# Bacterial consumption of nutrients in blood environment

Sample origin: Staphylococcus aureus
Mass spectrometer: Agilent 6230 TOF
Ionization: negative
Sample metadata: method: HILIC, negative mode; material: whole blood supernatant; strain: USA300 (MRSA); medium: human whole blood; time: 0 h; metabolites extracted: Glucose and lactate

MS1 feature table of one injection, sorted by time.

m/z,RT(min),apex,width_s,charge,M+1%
1021.608,3.81,1.1e4,7,-,-
111.863,3.81,1.1e4,9,-,-
351.059,3.81,6.7e3,17,-,-
400.915,3.81,6.7e3,14,-,-
195.037,3.83,8.9e3,15,-,-
274.929,3.84,3.5e4,9,-,-
257.817,3.84,3.5e4,55,-,-
392.825,3.84,6.2e3,23,-,-
216.920,3.91,2.2e4,61,-,-
215.874,3.91,1.3e4,54,-,-
129.015,3.91,8.4e3,10,-,-
219.958,3.93,3.7e4,50,-,-
235.957,3.93,3.0e4,39,-,-
241.940,3.93,2.7e4,46,-,-
351.063,3.93,6.8e3,19,-,-
296.893,3.94,1.6e4,47,-,-
840.532,3.94,1.4e4,32,-,-
291.920,3.94,1.1e4,9,-,-
352.910,3.94,1.0e4,9,-,-
221.952,3.96,4.1e4,55,-,-
215.917,3.96,1.0e4,50,-,-
404.107,3.96,8.0e3,21,-,-
219.051,3.96,6.1e3,23,-,-
842.540,3.98,1.4e4,32,-,-
320.916,3.98,1.1e4,41,-,-
1037.981,3.98,8.6e3,19,-,-
176.947,3.99,2.7e4,106,-,-
198.924,3.99,1.4e4,55,-,-
275.932,3.99,9.7e3,14,-,-
387.114,3.99,8.6e3,17,-,-
243.046,3.99,6.4e3,13,-,-
293.912,4.01,2.0e4,12,-,-
841.537,4.01,9.5e3,30,-,-
174.970,4.01,9.4e3,11,-,-
374.877,4.01,8.1e3,14,-,-
162.968,4.01,7.1e3,9,-,-
238.931,4.03,1.8e4,21,-,-
256.923,4.03,1.6e4,22,-,-
321.913,4.03,1.6e4,41,-,-
264.938,4.03,1.2e4,14,-,-
318.919,4.03,1.0e4,31,-,-
814.516,4.03,9.9e3,29,1,51
379.153,4.03,8.7e3,27,-,-
420.130,4.03,7.2e3,20,-,-
303.921,4.04,1.7e4,44,-,-
172.048,4.04,8.0e3,74,-,-
824.544,4.06,1.3e4,33,1,52
255.032,4.06,8.0e3,15,-,-
216.029,4.06,7.7e3,19,-,-
277.909,4.06,6.6e3,10,-,-
301.925,4.08,2.5e4,38,-,-
189.003,4.08,1.6e4,77,-,-
223.949,4.08,1.3e4,94,-,-
843.546,4.08,1.3e4,32,-,-
295.901,4.08,1.1e4,40,-,-
204.975,4.08,1.0e4,28,-,-
195.931,4.08,9.3e3,68,-,-
369.114,4.08,7.8e3,17,-,-
374.884,4.08,6.7e3,13,-,-
240.938,4.09,1.2e4,31,-,-
236.922,4.09,1.1e4,7,-,-
885.525,4.09,8.3e3,35,-,-
225.055,4.09,7.5e3,21,-,-
222.050,4.11,2.8e4,59,-,-
291.924,4.11,1.7e4,10,-,-
133.947,4.11,1.4e4,7,-,-
133.921,4.11,1.3e4,7,-,-
283.000,4.11,1.1e4,10,-,-
874.490,4.11,1.1e4,30,-,-
525.234,4.11,8.8e3,15,-,-
258.915,4.13,1.4e4,53,-,-
878.530,4.13,1.2e4,32,1,45
356.893,4.13,8.6e3,9,-,-
844.551,4.14,9.9e3,42,-,-
362.941,4.14,7.4e3,114,-,-
818.536,4.16,2.9e4,35,-,-
238.928,4.16,1.8e4,17,-,-
278.902,4.16,1.2e4,48,-,-
597.102,4.16,7.1e3,11,-,-
333.065,4.16,7.1e3,5,-,-
209.937,4.16,6.2e3,33,-,-
405.228,4.18,7.1e3,10,-,-
280.107,4.18,6.8e3,22,-,-
851.559,4.19,1.2e4,33,-,-
1021.592,4.19,1.1e4,19,-,-
876.498,4.19,9.2e3,36,-,-
162.961,4.19,6.5e3,32,-,-
276.909,4.21,3.7e4,44,-,-
178.943,4.21,2.3e4,94,-,-
224.046,4.21,1.2e4,63,-,-
293.914,4.23,2.0e4,5,-,-
133.935,4.23,1.4e4,16,-,-
278.113,4.23,1.4e4,45,-,-
146.026,4.23,1.4e4,29,-,-
1021.571,4.23,1.1e4,9,-,-
617.154,4.23,1.1e4,14,-,-
607.127,4.23,8.2e3,13,-,-
503.151,4.23,6.4e3,27,-,-
296.975,4.23,6.4e3,29,-,-
539.137,4.24,3.5e4,14,1,25
